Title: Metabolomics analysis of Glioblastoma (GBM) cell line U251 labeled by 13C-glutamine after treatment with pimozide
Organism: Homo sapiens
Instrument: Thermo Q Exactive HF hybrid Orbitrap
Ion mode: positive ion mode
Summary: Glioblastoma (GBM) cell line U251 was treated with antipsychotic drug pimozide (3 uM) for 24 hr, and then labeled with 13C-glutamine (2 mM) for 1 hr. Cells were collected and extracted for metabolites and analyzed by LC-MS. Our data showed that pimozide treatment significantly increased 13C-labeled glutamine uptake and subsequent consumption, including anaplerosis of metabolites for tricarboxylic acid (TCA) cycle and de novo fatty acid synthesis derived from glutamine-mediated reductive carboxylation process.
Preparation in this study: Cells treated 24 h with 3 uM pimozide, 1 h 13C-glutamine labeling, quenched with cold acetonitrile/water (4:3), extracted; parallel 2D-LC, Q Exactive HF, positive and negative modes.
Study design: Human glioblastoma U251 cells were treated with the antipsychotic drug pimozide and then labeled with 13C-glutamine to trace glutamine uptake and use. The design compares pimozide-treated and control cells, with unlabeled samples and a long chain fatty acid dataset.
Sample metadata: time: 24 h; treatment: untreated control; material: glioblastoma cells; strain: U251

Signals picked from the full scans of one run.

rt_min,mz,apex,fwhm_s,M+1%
7.14,333.082,1.7e5,1,-
7.14,399.198,1.6e5,7,-
7.14,538.043,5.5e5,3,-
7.14,606.030,4.4e5,3,33
7.14,471.050,2.9e5,2,-
7.14,621.039,1.5e5,1,-
7.14,457.997,1.5e5,1,-
7.14,447.040,5.4e5,3,-
7.14,368.028,3.5e5,2,-
7.15,674.013,2.1e5,2,25
7.15,577.997,1.8e5,2,-
7.15,216.022,1.9e5,3,-
7.16,132.102,1.6e5,52,-
7.18,140.068,4.0e5,25,-
7.18,313.161,2.5e5,15,-
7.18,153.063,1.9e5,10,-
7.18,255.987,5.3e5,5,-
7.18,369.187,1.9e5,6,-
7.18,387.198,1.7e5,4,-
7.18,383.115,3.6e5,2,-
7.19,198.097,2.3e5,3,-
7.20,173.078,3.0e5,42,-
7.22,365.104,1.5e5,4,-
7.22,214.969,3.1e5,5,-
7.22,236.951,1.7e5,3,-
7.23,449.993,1.7e5,2,-
7.24,382.006,2.9e5,2,-
7.24,367.990,2.4e5,2,-
7.24,300.004,9.8e5,3,-
7.24,285.988,6.1e5,3,-
7.24,314.019,4.2e5,3,-
7.24,383.027,2.9e5,1,-
7.24,232.016,7.6e5,3,4
7.24,218.001,4.1e5,3,-
7.25,192.987,1.9e5,5,-
7.25,431.983,3.5e5,4,-
7.25,369.012,8.7e5,4,-
7.25,363.996,7.6e5,4,8
7.25,176.040,4.9e5,4,-
7.25,451.016,4.5e5,4,-
7.25,354.997,4.3e5,4,-
7.25,324.065,4.1e5,2,-
7.25,165.987,4.1e5,3,-
7.25,378.011,3.8e5,4,-
7.25,319.048,3.8e5,2,-
7.25,285.130,3.5e5,36,-
7.25,346.047,3.3e5,2,-
7.25,341.030,3.1e5,2,-
7.25,403.195,3.0e5,7,13
7.25,285.003,3.0e5,4,26
7.25,415.195,2.4e5,6,-
7.25,478.027,2.2e5,3,-
7.25,460.015,2.0e5,3,-
7.25,302.984,2.0e5,4,-
7.25,533.019,1.9e5,4,-
7.25,560.028,1.8e5,2,-
7.25,528.002,1.6e5,4,-
7.25,397.183,1.6e5,2,-
7.25,465.031,1.5e5,4,-
7.25,282.996,1.5e5,3,-
7.25,504.988,1.5e5,5,-
7.25,311.982,1.5e5,4,-
7.25,445.999,3.9e5,4,-
7.25,299.019,3.1e5,3,27
7.25,362.094,1.6e5,4,-
7.26,215.009,4.6e5,3,-
7.26,154.074,2.2e5,3,-
7.26,311.089,1.7e5,30,-
7.26,297.967,1.7e5,4,-
7.26,209.078,1.4e5,35,-
7.26,133.060,1.1e6,3,-
7.26,344.093,8.3e5,2,11
7.26,361.058,8.0e5,2,-
7.26,134.063,3.4e5,2,-
7.26,369.085,2.7e5,2,20
7.26,216.012,2.2e5,3,-
7.26,320.255,1.6e5,6,-
7.26,102.055,1.2e6,3,-
7.26,217.016,9.9e5,3,-
7.26,207.998,8.5e5,3,6
7.26,410.039,7.8e5,3,8
7.26,393.074,7.6e5,2,-
7.26,196.038,6.2e5,3,-
7.26,234.997,5.8e5,3,-
7.26,229.980,5.1e5,4,-
7.26,391.067,2.3e5,2,-
7.26,364.069,2.3e5,2,-
7.26,386.051,2.1e5,2,-
7.26,104.061,2.1e5,2,-
7.26,132.056,1.8e5,3,-
7.26,347.104,1.7e5,2,-
7.26,606.072,1.5e5,2,-
7.26,149.057,1.5e5,3,-
7.26,371.092,1.0e6,2,-
7.26,170.032,7.5e5,3,-
7.26,383.038,5.1e5,2,13
7.26,349.980,3.5e5,4,-
7.26,562.108,2.5e5,2,-
7.26,157.048,2.3e5,3,-
7.26,584.090,2.1e5,2,-
